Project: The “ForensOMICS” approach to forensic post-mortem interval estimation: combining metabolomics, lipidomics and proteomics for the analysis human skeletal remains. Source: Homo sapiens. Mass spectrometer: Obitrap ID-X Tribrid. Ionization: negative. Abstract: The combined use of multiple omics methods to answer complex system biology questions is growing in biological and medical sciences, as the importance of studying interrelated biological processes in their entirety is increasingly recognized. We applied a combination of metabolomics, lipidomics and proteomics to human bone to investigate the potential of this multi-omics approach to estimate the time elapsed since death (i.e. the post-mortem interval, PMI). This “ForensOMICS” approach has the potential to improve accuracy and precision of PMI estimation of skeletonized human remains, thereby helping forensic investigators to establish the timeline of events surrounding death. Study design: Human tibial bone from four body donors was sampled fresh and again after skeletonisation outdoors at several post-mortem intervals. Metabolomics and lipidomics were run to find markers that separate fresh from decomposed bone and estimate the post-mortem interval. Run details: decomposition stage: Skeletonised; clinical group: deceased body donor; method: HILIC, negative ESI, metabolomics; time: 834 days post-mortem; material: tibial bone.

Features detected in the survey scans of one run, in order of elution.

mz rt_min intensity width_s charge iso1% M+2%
603.424 3.56 3.3e4 6 - - -
471.258 3.56 3.2e4 4 - - -
495.220 3.57 8.6e4 5 1 33 -
444.222 3.57 7.0e4 6 - - -
555.461 3.57 4.1e4 7 1 34 -
445.221 3.57 3.4e4 9 - - -
1011.570 3.57 3.3e4 7 - - -
1005.754 3.57 2.5e4 6 - - -
466.243 3.58 6.8e4 6 1 31 -
604.459 3.58 3.7e4 8 1 62 -
409.135 3.59 8.7e4 8 1 20 18
1047.614 3.59 6.7e4 10 1 71 28
577.481 3.60 6.1e4 14 1 42 -
821.598 3.60 4.9e4 6 - - -
702.457 3.60 4.4e4 8 - - -
770.445 3.60 2.9e4 7 - - -
375.147 3.61 2.6e4 6 - - -
483.337 3.62 3.1e4 5 - - -
811.569 3.62 2.6e4 8 - - -
748.523 3.62 2.5e4 8 - - -
483.440 3.63 3.0e4 7 - - -
711.515 3.63 2.4e4 6 - - -
681.478 3.64 8.2e4 6 1 40 -
671.450 3.66 5.6e4 6 - - -
575.466 3.66 3.7e4 6 - - -
795.455 3.66 3.7e4 6 - - -
915.593 3.67 1.3e5 6 - - -
698.468 3.67 3.1e4 6 - - -
1011.585 3.67 3.0e4 8 - - -
917.600 3.67 2.5e4 8 - - -
439.091 3.68 4.3e4 6 - - -
1075.577 3.68 4.0e4 6 1 76 -
617.462 3.68 2.4e4 9 - - -
978.591 3.69 1.2e5 6 1 75 30
644.462 3.69 6.6e4 7 1 57 -
916.597 3.70 7.4e4 6 - - -
591.427 3.70 4.6e4 8 - - -
879.191 3.70 3.1e4 4 1 75 60
625.259 3.70 3.0e4 4 - - -
1067.603 3.70 2.7e4 8 1 70 -
1029.588 3.70 2.5e4 4 1 68 -
616.459 3.71 5.9e4 7 - - -
513.347 3.71 5.3e4 5 - - -
529.341 3.72 3.4e4 5 - - -
413.362 3.72 3.0e4 12 - - -
955.189 3.72 2.6e4 5 1 83 83
531.488 3.73 2.7e4 9 - - -
553.481 3.73 2.7e4 13 - - -
377.243 3.73 2.5e4 37 - - -
509.455 3.73 2.5e4 5 - - -
835.613 3.74 7.5e4 7 1 57 -
514.261 3.74 3.9e4 5 - - -
468.271 3.74 3.7e4 5 - - -
417.274 3.75 1.1e5 6 1 24 -
390.255 3.75 5.7e4 4 - - -
825.584 3.75 4.9e4 7 1 48 38
879.520 3.75 4.2e4 5 - - -
949.590 3.75 2.6e4 7 1 74 -
383.145 3.75 2.6e4 31 - - -
1021.599 3.76 9.6e4 10 - - -
602.444 3.76 7.6e4 7 1 37 -
577.445 3.76 2.6e4 8 - - -
1025.605 3.77 1.3e5 7 1 53 -
1028.606 3.77 3.0e4 5 - - -
501.347 3.79 4.8e4 6 1 34 -
515.270 3.79 4.5e4 6 - - -
1027.606 3.80 6.8e4 7 - - -
469.320 3.80 6.7e4 5 1 40 -
1035.632 3.80 6.0e4 7 1 80 -
535.471 3.80 4.8e4 6 1 46 -
1149.611 3.80 3.1e4 5 1 75 -
799.518 3.80 2.8e4 6 - - -
519.407 3.80 2.6e4 8 - - -
540.276 3.81 2.4e4 6 - - -
837.501 3.82 8.2e4 5 1 60 30
495.440 3.82 6.0e4 11 1 39 -
791.512 3.82 4.9e4 4 1 40 -
505.331 3.82 4.8e4 5 1 33 -
575.467 3.82 2.7e4 5 - - -
734.505 3.83 6.5e4 7 - - -
443.290 3.83 5.7e4 5 1 22 -
740.516 3.83 4.7e4 9 - - -
761.540 3.83 3.4e4 13 - - -
600.810 3.83 2.4e4 5 - - -
853.589 3.83 3.2e4 5 - - -
762.540 3.83 3.0e4 9 - - -
605.334 3.87 4.1e4 16 - - -
751.514 3.87 2.6e4 15 - - -
1073.605 3.88 5.3e4 6 - - -
1075.609 3.88 3.2e4 5 - - -
774.376 3.88 2.4e4 24 - - -
431.253 3.89 1.2e5 6 1 30 -
461.300 3.89 1.0e5 5 1 30 -
411.382 3.89 7.4e4 6 1 33 -
558.287 3.89 6.4e4 5 - - -
748.520 3.89 5.8e4 5 - - -
1083.634 3.89 4.6e4 5 1 69 -
863.517 3.89 4.1e4 6 - - -
663.503 3.89 3.7e4 6 - - -
473.253 3.89 3.6e4 6 - - -
517.341 3.89 2.7e4 6 - - -
716.629 3.89 2.7e4 3 - - -
566.245 3.90 1.1e5 6 1 44 75
382.273 3.90 4.7e4 5 - - -
528.240 3.90 4.0e4 5 - - -
482.250 3.90 3.6e4 5 - - -
452.268 3.91 9.5e4 6 1 34 65
442.240 3.91 7.2e4 6 1 28 97
576.342 3.91 6.3e4 6 1 49 -
1074.611 3.91 4.3e4 6 - - -
989.605 3.92 1.2e5 6 - - -
404.234 3.92 2.8e4 5 - - -
766.531 3.92 2.7e4 5 - - -
564.342 3.94 6.1e4 6 1 42 -
1149.591 3.94 6.0e4 6 1 80 36
547.315 3.94 3.7e4 6 - - -
1171.587 3.94 3.6e4 5 1 55 -
803.512 3.95 1.2e5 7 1 41 19
1103.601 3.95 8.4e4 5 1 61 34
990.609 3.95 7.9e4 6 1 35 -
1049.649 3.95 6.6e4 6 1 80 -
774.536 3.95 6.4e4 6 1 44 -
1065.636 3.95 5.5e4 6 - - -
715.625 3.95 4.9e4 11 - - -
568.402 3.95 3.4e4 15 - - -
484.378 3.95 3.3e4 10 - - -
441.356 3.95 3.3e4 4 - - -
661.329 3.95 3.0e4 6 1 68 -
534.282 3.95 2.8e4 18 - - -
689.518 3.95 2.7e4 8 1 67 -
1066.639 3.96 6.6e4 6 1 69 33
1163.627 3.96 3.3e4 6 1 69 -
1015.622 3.96 2.7e4 7 - - -
753.518 3.97 7.1e4 6 - - -
451.339 3.97 4.2e4 21 - - -
456.343 3.97 2.6e4 43 - - -
1075.666 3.97 2.4e4 14 - - -
1051.605 3.98 9.5e4 6 - - -
457.269 3.98 5.2e4 6 1 32 -
652.810 3.98 2.7e4 41 - - -
1078.623 3.98 2.5e4 7 1 106 -
662.377 4.01 3.8e4 3 - - -
561.368 4.01 3.1e4 6 - - -
758.359 4.01 2.8e4 8 - - -
644.383 4.02 8.7e4 6 1 43 -
867.602 4.02 3.1e4 6 1 81 -
423.310 4.03 1.1e5 6 1 29 19
616.459 4.03 4.8e4 8 1 42 -
815.517 4.03 2.8e4 18 - - -
1002.632 4.03 2.5e4 4 - - -
368.294 4.04 5.3e4 6 1 38 -
516.836 4.04 2.8e4 6 - - -
768.554 4.04 2.4e4 5 - - -
604.459 4.05 1.0e5 7 1 41 -
661.373 4.05 5.8e4 6 - - -
385.358 4.05 2.8e4 16 - - -
687.389 4.05 2.7e4 4 - - -
670.399 4.05 2.4e4 6 - - -
459.325 4.06 1.2e5 5 1 33 -
677.518 4.06 9.1e4 7 1 54 -
646.478 4.06 7.9e4 7 1 46 -
717.468 4.06 7.4e4 6 1 50 -
835.507 4.06 4.5e4 8 1 53 -
605.439 4.06 4.0e4 9 - - -
1061.878 4.06 3.9e4 8 - - -
1001.629 4.06 3.8e4 7 - - -
477.320 4.06 3.6e4 6 - - -
759.444 4.06 3.5e4 5 - - -
573.368 4.06 3.1e4 4 - - -
669.504 4.06 2.9e4 6 - - -
823.450 4.06 2.8e4 7 1 76 -
971.701 4.06 2.5e4 4 1 67 -
495.302 4.06 2.5e4 6 - - -
495.336 4.07 8.2e4 6 1 39 -
558.332 4.07 3.7e4 5 - - -
853.586 4.07 2.7e4 10 1 48 -
577.481 4.08 5.1e4 11 - - -
527.362 4.08 4.3e4 5 - - -
1097.649 4.08 3.9e4 6 1 84 -
757.445 4.08 3.1e4 7 - - -
736.500 4.08 2.9e4 4 - - -
382.310 4.09 1.2e5 5 1 27 -
742.546 4.09 7.7e4 6 1 60 -
786.840 4.09 2.4e4 34 - - -
579.497 4.10 7.4e4 13 1 40 -
1087.622 4.10 4.1e4 8 1 90 59
794.508 4.10 2.9e4 7 - - -
574.326 4.11 5.2e4 7 1 30 -
798.812 4.12 2.5e4 79 - - -
849.464 4.13 2.4e4 7 - - -
861.523 4.14 5.5e4 8 1 57 -
843.551 4.14 3.5e4 9 - - -
785.459 4.14 3.4e4 8 - - -
441.289 4.14 3.3e4 5 - - -
703.533 4.15 1.2e5 7 1 39 -
437.398 4.15 1.1e5 12 1 36 -
793.567 4.15 8.0e4 7 1 48 -
867.524 4.15 5.1e4 3 - - -
505.331 4.15 4.4e4 17 - - -
783.461 4.15 4.2e4 7 - - -
